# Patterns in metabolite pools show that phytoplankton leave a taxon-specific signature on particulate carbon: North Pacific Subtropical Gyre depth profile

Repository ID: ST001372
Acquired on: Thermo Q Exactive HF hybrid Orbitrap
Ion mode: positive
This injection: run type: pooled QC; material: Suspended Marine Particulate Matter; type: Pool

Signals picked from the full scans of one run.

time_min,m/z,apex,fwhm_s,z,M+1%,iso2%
4.78,166.080,1.9e4,3,-,-,-
4.82,98.061,3.1e5,2,-,-,-
4.82,141.055,2.5e5,2,-,-,-
4.82,102.092,2.5e5,2,-,-,-
4.82,125.060,2.4e5,2,-,-,-
4.82,102.055,2.4e5,2,-,-,-
4.82,116.071,2.2e5,2,-,-,-
4.82,128.071,2.2e5,2,-,-,-
4.82,112.040,2.1e5,2,-,-,-
4.82,123.056,1.7e5,2,-,-,-
4.82,114.055,1.5e5,2,-,-,-
4.82,101.060,1.5e5,2,-,-,-
4.82,97.065,1.5e5,2,-,-,-
4.82,195.123,1.5e5,10,1,9,-
4.82,142.086,1.4e5,2,-,-,-
4.82,116.107,1.4e5,2,-,-,-
4.82,125.071,1.2e5,2,-,-,-
4.82,139.075,1.2e5,2,-,-,-
4.82,144.102,1.1e5,2,-,-,-
4.82,124.040,1.1e5,2,-,-,-
4.82,118.087,1.0e5,2,-,-,-
4.82,138.055,1.0e5,2,-,-,-
4.82,115.076,9.8e4,2,-,-,-
4.82,143.070,9.2e4,2,-,-,-
4.82,155.070,8.9e4,2,-,-,-
4.82,177.055,8.6e4,2,-,-,-
4.82,137.060,8.0e4,2,-,-,-
4.82,141.091,7.9e4,2,-,-,-
4.82,122.060,7.8e4,2,-,-,-
4.82,151.076,7.0e4,2,-,-,-
4.82,153.055,6.5e4,2,-,-,-
4.82,132.102,6.4e4,2,-,-,-
4.82,96.081,5.7e4,2,-,-,-
4.82,169.086,5.5e4,2,-,-,-
4.82,109.065,5.5e4,2,-,-,-
4.82,163.075,5.4e4,2,-,-,-
4.82,123.044,5.1e4,2,-,-,-
4.82,123.081,5.0e4,2,-,-,-
4.82,142.123,4.8e4,3,-,-,-
4.82,167.070,4.6e4,2,-,-,-
4.82,157.086,4.4e4,2,-,-,-
4.82,165.091,4.1e4,2,-,-,-
4.82,135.044,4.0e4,2,-,-,-
4.82,183.102,3.7e4,8,-,-,-
4.82,155.082,3.5e4,2,-,-,-
4.82,205.086,3.5e4,2,-,-,-
4.82,135.081,3.3e4,4,-,-,-
4.82,121.065,3.2e4,2,-,-,-
4.82,181.086,3.1e4,2,-,-,-
4.82,177.091,2.6e4,4,-,-,-
4.82,137.096,2.6e4,7,-,-,-
4.82,195.102,2.5e4,12,-,-,-
4.82,171.102,2.4e4,18,-,-,-
4.82,179.107,2.0e4,7,-,-,-
4.82,134.072,2.0e4,4,-,-,-
4.82,173.081,1.7e4,6,-,-,-
4.83,389.857,5.1e4,3,3,56,-
4.84,407.192,1.9e4,2,-,-,-
4.84,392.228,1.8e4,2,-,-,-
4.85,442.229,3.9e4,2,-,-,-
4.85,447.184,3.7e4,2,-,-,-
4.85,419.192,3.3e4,5,-,-,-
4.85,482.260,2.6e4,4,-,-,-
4.85,295.178,5.9e4,2,-,-,-
4.85,440.299,2.1e4,2,-,-,-
4.86,303.176,3.5e4,2,-,-,-
4.87,99.014,2.2e4,9,-,-,-
4.87,141.983,2.1e4,7,-,-,-
4.89,156.991,7.8e4,3,-,-,-
4.90,548.272,4.6e4,3,-,-,-
4.92,134.090,8.6e4,1,-,-,-
4.93,141.983,2.5e4,6,-,-,-
4.93,318.182,2.2e4,3,-,-,-
4.95,182.108,1.9e5,4,1,12,-
4.95,122.089,2.6e4,4,-,-,-
4.95,197.097,1.9e4,4,-,-,-
4.95,160.060,1.8e4,4,-,-,-
4.95,183.988,1.8e4,4,-,-,-
4.95,179.086,1.8e4,4,-,-,-
4.96,133.084,2.5e5,4,-,-,-
4.96,151.055,1.3e5,4,2,12,-
4.96,180.096,1.1e5,4,-,-,-
4.96,171.568,5.3e4,4,2,19,-
4.96,301.102,5.3e4,4,-,-,-
4.96,317.075,3.8e4,4,-,-,-
4.96,166.080,2.3e4,4,-,-,-
4.96,215.063,2.2e4,4,-,-,-
4.96,99.014,2.0e4,3,-,-,-
4.96,132.078,2.0e4,4,-,-,-
4.96,151.092,1.4e5,5,1,12,-
4.96,180.094,9.6e4,5,-,-,-
4.96,265.055,5.9e4,4,-,-,-
4.96,306.081,3.7e4,4,-,-,-
4.96,123.097,2.0e4,5,-,-,-
4.96,366.203,1.9e4,2,-,-,-
4.97,162.998,2.0e4,190,-,-,-
4.98,150.085,4.0e4,6,-,-,-
4.99,313.155,6.0e4,3,1,21,-
5.00,141.984,2.7e4,4,-,-,-
5.00,401.179,2.3e4,3,-,-,-
5.00,396.223,1.9e4,3,-,-,-
5.00,183.989,1.7e4,3,-,-,-
5.01,216.094,4.1e4,18,-,-,-
5.01,416.251,2.4e4,2,-,-,-
5.01,298.614,1.9e4,2,-,-,-
5.02,537.253,1.4e5,3,1,21,-
5.02,515.271,9.8e4,3,1,25,-
5.02,560.329,7.4e4,3,1,27,-
5.02,391.227,2.1e4,2,-,-,-
5.02,99.014,2.1e4,3,-,-,-
5.02,368.161,2.1e4,3,-,-,-
5.03,177.055,3.1e4,8,-,-,-
5.06,195.123,6.7e4,10,-,-,-
5.07,111.021,1.7e5,23,-,-,-
5.07,309.227,2.1e4,6,-,-,-
5.07,141.984,2.1e4,3,-,-,-
5.07,183.989,1.7e4,4,-,-,-
5.09,188.564,6.2e4,74,-,-,-
5.09,376.197,1.7e4,2,-,-,-
5.10,438.751,2.9e4,2,-,-,-
5.10,99.014,2.1e4,4,-,-,-
5.10,489.936,9.2e4,3,3,71,-
5.10,506.260,2.2e4,6,-,-,-
5.10,443.192,2.1e4,11,-,-,-
5.10,350.208,1.8e4,2,-,-,-
5.11,141.047,2.1e5,2,-,-,-
5.11,127.050,1.1e5,4,-,-,-
5.11,195.123,1.1e5,5,-,-,-
5.11,216.096,5.9e4,22,-,-,-
5.11,111.044,5.6e4,2,-,-,-
5.11,126.055,4.9e4,2,-,-,-
5.11,110.061,4.7e4,3,-,-,-
5.11,115.039,2.6e4,2,-,-,-
5.11,113.035,2.2e4,4,-,-,-
5.11,183.989,1.9e4,2,-,-,-
5.11,112.040,1.8e4,4,-,-,-
5.11,199.054,1.7e4,14,-,-,-
5.12,156.991,9.4e4,15,-,-,-
5.12,227.128,3.3e4,3,-,-,-
5.12,214.115,2.5e4,38,-,-,-
5.12,141.984,2.3e4,4,-,-,-
5.12,195.082,6.5e4,4,1,13,-
5.12,245.139,6.2e4,3,-,-,-
5.13,332.171,2.2e4,3,-,-,-
5.14,155.060,3.1e4,4,-,-,-
5.15,268.086,3.2e4,3,-,-,-
5.15,284.058,2.1e4,4,-,-,-
5.15,221.060,1.8e4,4,-,-,-
5.16,99.014,2.3e4,9,-,-,-
5.17,371.132,3.7e4,3,-,-,-
5.17,318.182,3.6e4,3,-,-,-
5.17,366.176,2.4e4,3,-,-,-
5.17,505.226,2.1e4,2,-,-,-
5.17,183.989,1.9e4,4,-,-,-
5.17,394.208,1.8e4,4,-,-,-
5.18,480.601,4.1e4,4,3,82,-
5.19,195.123,7.1e4,5,-,-,-
5.20,156.991,8.5e4,4,-,-,-
5.24,141.983,2.5e4,7,-,-,-
5.25,156.991,8.3e4,3,-,-,-
5.26,448.717,4.7e4,3,2,46,-
5.26,183.989,2.0e4,10,-,-,-
5.27,111.044,9.1e4,2,-,-,-
5.27,109.029,8.5e4,2,-,-,-
5.27,195.123,6.3e4,2,1,14,-
5.27,129.055,2.6e4,3,-,-,-
5.28,156.991,8.3e4,2,-,-,-
5.30,598.308,1.8e4,8,-,-,-
5.30,433.248,3.5e4,3,-,-,-
5.30,184.133,1.8e4,3,-,-,-
5.31,464.250,4.2e4,8,-,-,-
5.31,401.181,3.8e4,8,1,25,-
5.31,535.239,2.4e4,10,-,-,-
5.32,656.350,3.4e4,3,2,74,-
5.32,156.991,8.4e4,7,-,-,-
5.32,99.014,2.2e4,11,-,-,-
5.33,150.085,6.5e4,4,-,-,-
5.33,494.260,2.6e4,8,1,31,-
5.33,480.281,2.0e4,9,-,-,-
5.34,431.192,2.0e4,11,-,-,-
5.35,149.060,8.2e4,3,1,9,-
5.35,233.079,7.4e4,3,1,13,-
5.35,214.064,1.9e4,14,-,-,-
5.36,216.096,4.7e4,10,-,-,-
5.39,111.021,1.7e5,4,-,-,-
5.40,151.092,5.3e4,4,-,-,-
5.42,318.182,2.0e4,3,-,-,-
5.44,183.989,1.8e4,7,-,-,-
5.45,816.381,2.3e4,2,2,94,-
5.45,143.040,1.7e5,302,-,-,-
5.45,146.060,2.2e4,3,-,-,-
5.46,363.228,3.7e4,3,-,-,-
5.48,183.988,1.8e4,3,-,-,-
5.49,156.991,9.1e4,5,-,-,-
5.49,599.839,2.0e4,3,2,54,-
5.49,473.200,2.3e4,3,-,-,-
5.50,216.095,4.9e4,15,-,-,-
5.51,136.022,7.7e4,64,-,-,-
5.51,141.047,4.1e4,3,-,-,-
5.51,663.868,4.8e4,3,2,71,-
5.51,406.244,2.3e4,3,-,-,-
5.52,195.123,7.3e4,4,-,-,-
5.53,489.234,4.0e4,9,-,-,-
5.53,99.014,2.6e4,11,-,-,-
5.54,216.096,5.0e4,14,-,-,-
5.54,552.302,4.4e4,9,1,34,-
5.55,195.123,7.0e4,6,-,-,-
5.55,400.240,2.5e4,3,3,75,-
5.56,156.991,8.6e4,3,-,-,-
5.56,477.234,2.7e4,7,-,-,-
5.57,540.302,3.6e4,5,-,-,-
5.58,472.770,3.3e4,5,2,39,-
5.58,521.807,2.8e4,3,2,68,-
5.58,339.158,2.5e4,3,-,-,-
5.59,200.991,1.7e4,3,-,-,-
5.61,156.991,8.6e4,4,-,-,-
5.61,296.141,3.3e4,3,-,-,-
5.61,415.158,6.7e4,3,1,25,-
5.61,410.202,5.3e4,3,-,-,-
5.61,604.319,3.2e4,3,-,-,-
5.61,183.989,2.5e4,5,-,-,-
5.61,609.274,1.9e4,3,-,-,-
5.61,438.234,1.8e4,3,-,-,-
5.62,656.350,4.6e4,3,2,71,-
5.62,141.984,2.3e4,26,-,-,-
5.63,342.191,3.0e4,3,-,-,-
5.65,243.088,3.8e4,3,-,-,-
5.65,249.095,2.2e4,3,-,-,-
5.66,156.991,8.8e4,4,-,-,-
5.66,612.324,1.8e4,7,-,-,-
5.66,227.176,1.9e4,2,-,-,-
5.67,453.344,7.4e4,3,1,27,-
5.67,475.326,2.1e4,2,-,-,-
5.67,549.255,2.1e4,9,-,-,-
5.68,183.989,2.3e4,3,-,-,-
5.70,415.158,7.5e4,2,1,19,-
5.70,438.234,2.3e4,2,-,-,-
5.70,99.014,2.1e4,3,-,-,-
5.71,410.203,5.9e4,2,1,19,-
5.72,156.991,8.1e4,2,-,-,-
5.72,188.564,7.0e4,41,-,-,-
5.72,591.266,1.7e4,18,-,-,-
5.73,111.522,2.0e4,6,-,-,-
5.74,357.152,3.3e4,2,-,-,-
5.75,352.197,5.9e4,2,1,15,-
5.75,286.202,2.2e4,5,-,-,-
5.75,276.913,1.7e4,144,-,-,-
5.76,156.991,8.6e4,3,-,-,-
5.76,683.806,1.7e4,2,2,69,-
5.77,141.984,2.4e4,10,-,-,-
5.77,332.705,2.1e4,2,-,-,-
5.79,358.270,1.8e4,2,-,-,-
5.79,478.265,1.7e4,10,-,-,-
5.80,195.123,2.9e5,2,-,-,-
5.80,111.044,2.1e5,2,-,-,-
5.80,109.029,1.2e5,2,-,-,-
5.80,113.024,4.4e4,2,-,-,-
5.80,99.045,4.0e4,2,-,-,-
5.80,129.055,3.5e4,1,-,-,-
5.80,487.219,3.0e4,2,-,-,-
5.80,141.055,2.9e4,1,-,-,-
5.80,126.055,2.6e4,2,-,-,-
5.80,214.116,2.0e4,9,-,-,-
5.80,112.040,1.9e4,2,-,-,-
5.81,220.133,1.8e4,3,-,-,-
5.82,214.064,2.1e4,39,-,-,-
5.82,352.166,1.9e4,3,-,-,-
5.82,111.021,1.8e5,26,-,-,-
5.82,479.179,6.1e4,3,1,26,-
5.82,494.297,2.3e4,9,-,-,-
5.83,156.991,9.6e4,4,-,-,-
5.85,183.989,2.7e4,9,-,-,-
5.86,156.991,9.3e4,2,-,-,-
5.86,216.096,4.8e4,14,-,-,-
5.86,189.055,4.2e4,3,-,-,-
5.86,353.160,2.1e4,4,-,-,-
5.86,416.228,2.0e4,4,-,-,-
5.86,573.255,1.9e4,11,-,-,-
5.87,99.014,2.5e4,13,-,-,-
5.90,195.123,7.7e4,3,-,-,-
5.90,183.989,2.8e4,5,-,-,-
5.91,111.021,1.7e5,9,-,-,-
5.91,297.189,2.1e4,3,-,-,-
5.91,218.984,1.7e4,278,-,-,-
5.91,384.192,1.7e4,3,-,-,-
5.92,156.991,8.8e4,4,-,-,-
5.92,273.207,1.8e4,5,-,-,-
5.92,111.522,1.7e4,5,-,-,-
5.94,442.259,5.6e4,3,1,31,-
5.94,714.346,2.3e4,3,-,-,-
5.96,195.123,1.2e5,8,-,-,-
5.96,151.097,6.7e4,15,-,-,-
5.96,218.157,6.2e4,66,-,-,-
5.96,181.102,3.3e4,2,-,-,-
5.96,183.140,2.2e4,10,-,-,-
5.96,126.055,1.9e4,2,-,-,-
5.96,313.144,1.7e4,16,-,-,-
5.96,453.344,9.9e4,3,1,27,-
5.96,475.326,3.5e4,3,-,-,-
5.96,227.176,2.5e4,3,-,-,-
5.96,459.352,2.3e4,3,-,-,-
5.96,533.070,2.0e4,3,-,-,-
5.96,531.073,1.8e4,3,-,-,-
5.97,350.197,3.5e4,3,-,-,-
5.97,552.302,3.1e4,9,-,-,-
5.97,489.234,2.1e4,9,-,-,-
5.98,519.242,1.1e5,4,1,23,-
5.98,209.081,6.8e4,3,-,-,-
5.98,232.097,3.0e4,3,-,-,-
5.98,514.287,2.4e5,3,1,26,4
5.98,497.260,8.0e4,3,1,24,-
5.99,542.318,4.9e4,3,1,25,-
6.00,111.021,1.7e5,2,-,-,-
6.02,220.133,2.7e4,3,-,-,-
6.02,201.146,2.5e4,65,-,-,-
6.03,352.166,1.7e4,2,-,-,-
6.04,156.991,9.4e4,2,-,-,-
6.04,202.144,2.1e4,60,-,-,-
6.06,531.244,2.8e4,9,-,-,-
6.06,610.344,1.8e4,9,-,-,-
6.07,216.096,4.3e4,7,-,-,-
6.07,367.270,1.8e4,24,-,-,-
6.07,594.313,2.1e4,8,-,-,-
6.08,156.991,9.1e4,3,-,-,-
6.09,619.297,2.0e4,9,-,-,-
6.10,320.171,2.9e4,3,-,-,-
6.10,670.366,2.9e4,9,1,37,-
6.10,325.126,2.7e4,3,-,-,-
6.10,682.366,1.9e4,7,-,-,-
6.11,127.039,1.8e5,2,-,-,-
6.11,195.123,9.1e4,18,-,-,-
6.11,141.047,9.0e4,2,-,-,-
6.11,127.050,5.4e4,3,-,-,-
6.11,126.055,2.3e4,2,-,-,-
6.12,216.096,4.7e4,7,-,-,-
6.12,477.306,2.0e4,2,2,54,-
6.14,156.984,6.6e4,336,-,-,-
6.14,156.991,1.6e5,8,-,-,-
6.14,151.035,1.5e5,2,1,9,-
6.14,90.526,1.4e5,328,-,-,-
6.14,188.564,7.3e4,43,-,-,-
6.14,180.073,6.6e4,2,-,-,-
6.14,94.046,5.2e4,2,-,-,-
6.14,141.984,3.7e4,5,-,-,-
6.14,126.006,3.4e4,3,-,-,-
6.14,111.522,2.7e4,8,-,-,-
6.14,182.033,2.6e4,2,-,-,-
6.14,260.001,2.4e4,4,-,-,-
6.14,607.297,2.2e4,10,1,37,-
6.14,215.983,1.7e4,4,-,-,-
6.15,99.014,2.4e4,15,-,-,-
6.18,288.217,2.6e4,3,-,-,-
6.20,216.095,3.8e4,5,-,-,-
6.22,240.139,3.4e4,63,-,-,-
6.22,236.165,2.5e4,4,-,-,-
6.22,508.276,1.8e4,10,-,-,-
6.23,111.021,1.8e5,4,-,-,-
6.23,183.989,2.8e4,5,-,-,-
6.25,216.096,4.0e4,5,-,-,-
6.25,675.305,2.0e4,3,2,78,-
6.28,283.718,1.1e5,3,2,31,-
6.28,566.429,1.0e5,3,1,31,-
6.28,183.989,9.1e4,4,-,-,-
6.28,588.410,2.5e4,2,-,-,-
6.28,99.014,2.2e4,9,-,-,-
6.29,167.994,8.2e4,4,-,-,-
6.29,611.486,2.3e4,2,-,-,-
6.29,572.437,1.7e4,2,-,-,-
6.33,141.984,2.6e4,18,-,-,-
6.36,561.291,2.3e4,8,-,-,-
6.36,198.149,5.1e4,3,-,-,-
6.36,183.989,3.6e4,4,-,-,-
6.36,296.141,3.3e4,3,-,-,-
6.36,216.160,2.7e4,3,-,-,-
6.36,622.344,2.2e4,8,1,36,-
6.37,624.360,3.7e4,6,1,28,-
6.39,559.276,2.1e4,8,-,-,-
6.40,111.021,1.9e5,8,-,-,-
6.40,201.150,6.0e4,65,-,-,-
6.40,195.123,7.2e4,7,1,12,-
6.41,99.014,2.5e4,5,-,-,-
6.45,505.770,2.2e4,2,2,66,-
6.47,214.115,2.1e4,31,-,-,-
6.47,184.170,1.1e5,4,1,12,-
6.49,177.091,1.9e4,5,-,-,-
6.50,156.991,9.3e4,9,-,-,-
6.50,199.988,3.0e5,3,-,-,-
6.53,591.263,2.1e5,3,1,28,5
6.54,569.281,1.0e5,3,1,28,-
6.54,614.339,5.3e4,3,1,29,-
6.54,151.076,4.4e4,5,-,-,-
6.56,183.989,3.8e4,8,-,-,-
6.59,156.991,1.0e5,5,-,-,-
6.59,188.564,9.8e4,2,2,12,-
6.59,216.096,6.0e4,17,-,-,-
6.59,274.090,3.3e4,7,2,27,-
6.59,200.991,1.8e4,11,-,-,-
6.59,176.554,5.3e4,23,2,25,-
6.60,214.115,2.6e4,24,-,-,-
6.60,199.030,1.8e4,169,-,-,-
